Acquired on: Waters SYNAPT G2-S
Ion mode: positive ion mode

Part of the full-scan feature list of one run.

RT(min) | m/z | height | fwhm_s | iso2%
13.68 | 668.619 | 4.4e2 | 4 | -
13.68 | 818.586 | 3.7e2 | 5 | -
13.68 | 887.729 | 3.4e2 | 7 | -
13.68 | 796.660 | 2.8e2 | 5 | -
13.68 | 688.153 | 2.8e2 | 4 | -
13.68 | 759.570 | 2.8e2 | 4 | -
13.68 | 841.580 | 2.3e2 | 3 | -
13.68 | 943.768 | 2.2e2 | 1 | -
13.68 | 817.581 | 4.3e2 | 6 | -
13.68 | 795.613 | 4.1e2 | 1 | -
13.68 | 951.725 | 3.3e2 | 4 | -
13.68 | 192.160 | 2.7e2 | 2 | -
13.68 | 579.535 | 2.5e2 | 2 | -
13.68 | 744.578 | 2.3e2 | 6 | -
13.69 | 578.522 | 4.7e2 | 10 | -
13.69 | 605.546 | 4.1e2 | 5 | -
13.69 | 429.318 | 3.9e2 | 13 | -
13.69 | 911.743 | 3.5e2 | 1 | -
13.69 | 886.707 | 3.4e2 | 7 | -
13.69 | 304.300 | 3.3e2 | 2 | -
13.69 | 751.232 | 3.2e2 | 6 | -
13.69 | 801.593 | 3.0e2 | 6 | -
13.69 | 943.732 | 2.6e2 | 2 | -
13.69 | 325.214 | 2.5e2 | 2 | -
13.69 | 590.488 | 2.5e2 | 4 | -
13.69 | 1005.689 | 2.3e2 | 1 | -
13.69 | 937.686 | 2.3e2 | 1 | -
13.69 | 767.655 | 4.9e2 | 7 | -
13.69 | 930.758 | 4.8e2 | 2 | -
13.69 | 785.591 | 4.2e2 | 10 | -
13.69 | 957.701 | 3.4e2 | 4 | -
13.69 | 403.321 | 3.1e2 | 11 | -
13.69 | 665.460 | 3.0e2 | 2 | -
13.69 | 584.476 | 3.0e2 | 3 | -
13.69 | 793.675 | 2.9e2 | 6 | -
13.70 | 923.687 | 4.0e2 | 8 | -
13.70 | 743.582 | 3.0e2 | 2 | -
13.70 | 668.654 | 2.5e2 | 4 | -
13.70 | 730.569 | 2.5e2 | 5 | -
13.70 | 393.298 | 4.6e2 | 9 | -
13.70 | 899.680 | 4.4e2 | 7 | -
13.70 | 844.594 | 2.2e2 | 2 | -
13.70 | 851.633 | 2.2e2 | 3 | -
13.70 | 747.567 | 3.0e2 | 4 | -
13.70 | 855.592 | 2.9e2 | 4 | -
13.70 | 771.579 | 2.5e2 | 4 | -
13.70 | 833.559 | 2.4e2 | 4 | -
13.70 | 802.594 | 2.3e2 | 2 | -
13.70 | 834.608 | 2.1e2 | 4 | -
13.71 | 626.366 | 4.3e2 | 4 | -
13.71 | 686.546 | 4.0e2 | 6 | -
13.71 | 789.583 | 3.4e2 | 2 | -
13.71 | 140.002 | 3.4e2 | 3 | -
13.71 | 449.380 | 3.0e2 | 2 | -
13.71 | 319.285 | 2.8e2 | 7 | -
13.71 | 890.579 | 2.7e2 | 2 | -
13.72 | 482.400 | 4.4e2 | 2 | -
13.72 | 920.756 | 2.3e2 | 3 | -
13.72 | 841.615 | 2.1e2 | 2 | -
13.72 | 945.786 | 4.5e2 | 5 | -
13.72 | 616.501 | 4.3e2 | 9 | -
13.72 | 797.623 | 4.2e2 | 2 | -
13.72 | 313.174 | 3.3e2 | 2 | -
13.72 | 914.744 | 3.2e2 | 16 | -
13.72 | 908.701 | 3.2e2 | 3 | -
13.72 | 968.727 | 2.9e2 | 5 | -
13.72 | 603.527 | 2.9e2 | 2 | -
13.72 | 941.684 | 2.4e2 | 3 | -
13.72 | 333.334 | 4.0e2 | 7 | -
13.72 | 781.671 | 2.9e2 | 5 | -
13.72 | 399.250 | 2.9e2 | 7 | -
13.72 | 945.731 | 2.7e2 | 3 | -
13.72 | 483.369 | 2.7e2 | 3 | -
13.72 | 510.435 | 2.2e2 | 5 | -
13.73 | 923.665 | 5.0e2 | 2 | -
13.73 | 368.424 | 4.8e2 | 7 | -
13.73 | 424.364 | 3.7e2 | 5 | -
13.73 | 887.720 | 3.1e2 | 4 | -
13.73 | 402.357 | 2.8e2 | 5 | -
13.73 | 845.605 | 2.5e2 | 3 | -
13.73 | 955.715 | 2.3e2 | 2 | -
13.73 | 628.494 | 2.2e2 | 2 | -
13.73 | 745.596 | 2.2e2 | 1 | -
13.73 | 958.747 | 2.2e2 | 3 | -
13.73 | 619.621 | 4.3e2 | 5 | -
13.73 | 721.511 | 4.2e2 | 2 | -
13.73 | 945.708 | 3.7e2 | 7 | -
13.73 | 606.553 | 3.6e2 | 2 | -
13.73 | 901.685 | 3.0e2 | 4 | -
13.73 | 139.123 | 2.7e2 | 4 | -
13.73 | 938.737 | 2.4e2 | 3 | -
13.73 | 204.086 | 2.2e2 | 3 | -
13.73 | 955.694 | 4.4e2 | 4 | -
13.73 | 663.443 | 4.1e2 | 3 | -
13.73 | 965.702 | 3.1e2 | 6 | -
13.73 | 775.934 | 3.0e2 | 3 | -
13.73 | 722.503 | 2.7e2 | 1 | -
13.74 | 124.087 | 3.7e2 | 11 | -
13.74 | 731.437 | 3.1e2 | 5 | -
13.74 | 938.753 | 3.1e2 | 2 | -
